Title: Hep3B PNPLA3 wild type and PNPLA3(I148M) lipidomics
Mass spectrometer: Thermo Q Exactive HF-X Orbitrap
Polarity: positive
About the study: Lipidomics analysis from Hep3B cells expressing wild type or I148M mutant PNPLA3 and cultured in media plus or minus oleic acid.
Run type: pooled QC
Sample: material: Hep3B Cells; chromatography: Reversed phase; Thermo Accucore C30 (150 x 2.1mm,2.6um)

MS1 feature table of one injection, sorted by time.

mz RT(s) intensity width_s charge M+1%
644.4940 731 1.0e6 25 - -
804.5510 731 1.0e6 13 1 35
767.6265 731 6.3e5 12 - -
860.5401 731 6.2e5 9 - -
836.5438 732 3.6e6 16 1 60
591.5342 732 1.7e6 16 1 51
887.6355 732 1.4e6 15 1 35
719.6087 732 1.1e6 16 1 45
600.4678 732 1.1e6 22 1 36
628.4992 732 9.1e5 36 - -
810.5307 732 7.4e5 11 - -
683.6570 732 7.3e5 19 - -
865.5774 732 6.1e5 14 - -
617.5502 732 6.1e5 7 - -
703.6253 733 1.8e6 25 - -
496.4208 733 9.3e5 31 - -
858.5227 733 6.3e5 9 - -
728.5199 733 5.9e5 19 - -
745.6562 734 1.7e6 17 - -
844.5841 735 2.1e6 9 1 61
570.4574 735 2.0e6 34 - -
742.5738 735 1.4e6 19 - -
665.5982 735 1.3e6 29 - -
702.6513 735 1.2e6 24 - -
707.6048 735 1.1e6 16 1 51
608.5244 735 6.7e5 11 - -
665.6551 735 2.0e6 32 1 45
729.6598 735 1.1e6 16 - -
685.6239 736 8.0e6 35 - -
274.2738 736 1.5e6 24 - -
718.6458 736 9.6e5 27 1 63
724.6044 736 9.4e5 17 - -
512.4157 736 8.8e5 27 - -
613.4803 736 7.4e5 6 - -
702.6219 737 7.0e6 29 - -
614.4836 737 2.3e6 30 1 30
687.6312 737 1.2e6 27 - -
681.6503 738 4.9e6 31 1 50
227.0701 738 1.2e6 45 - -
699.6035 738 1.0e6 32 - -
723.6018 739 2.1e6 20 - -
577.5188 739 1.9e6 12 1 53
526.4311 739 1.8e6 27 1 30
657.5928 739 1.2e6 25 - -
540.4468 739 1.1e6 61 - -
666.6014 739 7.3e5 25 - -
692.5246 739 6.0e5 12 - -
683.6082 740 1.6e6 28 - -
784.6701 740 9.4e5 12 - -
313.3210 740 7.3e5 17 - -
784.6502 740 7.1e5 7 - -
704.6305 740 5.8e5 20 - -
832.5824 741 7.6e6 32 1 55
821.5845 741 1.2e6 12 - -
571.4606 741 7.5e5 23 - -
778.2008 741 6.3e5 7 - -
718.5738 742 7.2e6 12 1 39
882.5981 742 1.6e6 5 1 66
586.5171 742 1.5e6 5 - -
603.5337 742 1.4e6 7 - -
848.5554 742 8.2e5 8 - -
791.0462 742 7.3e5 9 - -
823.5443 742 6.7e5 10 - -
856.5823 743 4.6e6 5 1 55
546.5241 743 3.8e6 6 1 37
564.5345 743 3.8e6 6 1 41
858.5971 743 3.6e6 5 1 53
744.5892 743 1.9e6 10 - -
780.5897 743 1.1e6 5 1 70
778.6042 743 1.0e6 3 - -
824.5412 743 7.6e5 12 - -
932.6221 744 4.7e6 5 1 52
655.5655 744 4.3e6 6 1 47
757.6201 744 2.5e6 8 - -
1568.1607 744 2.5e6 4 1 107
1545.1656 744 2.1e6 5 - -
1518.1429 744 2.1e6 5 - -
772.5227 744 1.7e6 4 - -
915.5954 744 1.5e6 4 - -
601.5184 744 1.5e6 3 - -
632.5254 744 9.3e5 9 - -
795.5713 745 8.1e6 12 - -
1594.1744 745 2.5e6 4 1 85
1516.1295 745 1.7e6 3 - -
728.7871 746 4.6e6 5 - -
740.4258 746 3.8e6 5 1 54
734.9258 746 2.3e6 4 - -
1502.1158 746 1.8e6 8 1 125
767.0525 746 1.1e6 4 - -
1519.1463 747 3.3e6 8 - -
734.2006 747 1.7e6 5 - -
906.6053 748 8.1e6 6 1 49
629.5496 748 7.1e6 6 1 40
889.5796 748 2.8e6 3 - -
1138.8565 748 1.8e6 7 - -
1542.1443 749 2.6e6 9 1 69
772.0758 749 2.7e6 8 - -
760.9884 750 4.4e6 13 - -
1151.3644 750 2.6e6 9 1 96
761.2042 750 2.3e6 10 - -
1526.1122 750 1.7e6 6 - -
214.4003 751 4.9e6 17 - -
1528.1296 751 2.7e6 10 1 138
755.4775 752 5.2e6 13 - -
1578.1471 752 5.0e6 10 - -
760.2019 752 4.9e6 10 2 105
767.7730 752 4.6e6 9 - -
760.4114 752 3.9e6 8 - -
779.5589 752 3.0e6 7 2 69
1900.9544 752 2.8e6 6 - -
1900.4492 752 2.6e6 6 - -
756.4705 752 1.3e6 6 - -
761.6513 753 7.1e6 15 - -
760.4561 753 5.7e6 12 2 89
651.5348 753 4.5e6 8 1 48
761.2165 753 1.7e6 10 - -
762.6714 754 2.6e6 10 - -
798.5391 754 1.7e6 14 - -
1579.1506 755 4.7e6 8 1 76
1550.1892 755 4.0e6 10 - -
760.7581 755 3.4e6 8 - -
728.6040 755 2.4e6 4 - -
692.5220 756 6.6e6 7 1 35
760.4331 756 3.7e6 4 1 49
765.5988 756 1.8e6 11 - -
1545.1610 757 2.4e6 13 - -
1913.4563 757 2.0e6 6 - -
1568.1564 757 1.3e6 11 - -
787.4942 758 2.5e6 11 - -
1558.1705 758 1.7e6 13 - -
840.5742 759 6.7e6 9 - -
302.7911 759 1.9e6 17 - -
780.1883 760 7.4e6 7 - -
786.4648 760 3.7e6 7 - -
794.1065 760 3.5e6 9 - -
786.7591 760 2.9e6 8 - -
214.4025 760 2.8e6 22 - -
793.0868 761 6.7e6 10 - -
786.1925 761 3.6e6 9 - -
631.5656 761 2.1e6 6 - -
759.6275 761 1.7e6 10 - -
806.5697 761 1.5e6 6 - -
1557.1610 761 1.4e6 10 2 150
841.5782 762 3.4e6 10 - -
786.1772 762 2.3e6 9 - -
865.5787 762 2.6e6 5 - -
1570.1758 762 2.3e6 22 - -
882.6072 763 7.6e6 5 1 48
781.1810 763 3.5e6 16 - -
750.5424 763 1.7e6 6 - -
1436.0671 764 5.3e6 6 1 92
814.5589 764 3.6e6 10 1 61
740.5198 764 3.1e6 9 1 46
719.5033 764 2.0e6 3 - -
824.5566 764 1.7e6 15 - -
1598.2017 766 2.3e6 17 - -
787.7130 766 2.2e6 4 - -
986.8859 766 2.0e6 19 - -
735.5351 766 1.3e6 5 - -
757.5578 767 1.9e6 12 - -
794.1041 768 2.4e6 9 - -
824.6170 768 1.4e6 9 - -
1571.1796 769 2.9e6 19 - -
1868.8941 769 1.6e6 4 - -
302.7938 769 1.4e6 14 - -
1596.1924 769 4.2e6 13 1 91
1881.3954 769 1.9e6 4 - -
787.0118 769 1.8e6 7 - -
750.5278 770 2.7e6 8 - -
738.6505 770 2.5e6 8 - -
744.9291 770 1.8e6 3 - -
1511.0884 770 1.2e6 3 - -
1494.1407 770 9.5e5 6 - -
764.5422 771 2.2e6 11 1 74
214.3970 772 3.6e6 26 - -
864.5747 772 1.4e6 4 - -
302.7891 772 1.2e6 11 - -
866.5882 773 3.0e6 11 - -
754.6172 774 2.2e6 12 - -
1535.0986 774 1.7e6 5 - -
830.6385 774 1.1e6 8 - -
1000.9003 775 1.7e6 20 1 88
1582.1688 775 1.4e6 21 - -
1584.1170 775 1.1e6 17 - -
768.4874 775 6.3e6 8 1 43
1562.1152 775 5.6e6 12 - -
1486.0833 775 2.4e6 12 1 112
1908.3756 775 1.1e6 6 2 152
816.5762 776 4.8e6 28 - -
1578.1475 776 4.6e6 10 1 125
1502.1139 776 1.6e6 10 - -
1919.8832 776 1.4e6 6 2 174
800.6141 776 1.2e6 7 - -
1604.1642 776 1.2e6 11 - -
632.5691 776 7.9e5 15 - -
214.4001 777 2.9e6 7 - -
821.5883 777 2.7e6 10 1 35
1516.1199 777 2.0e6 10 - -
579.5343 777 1.9e6 10 - -
768.9554 777 1.7e6 7 - -
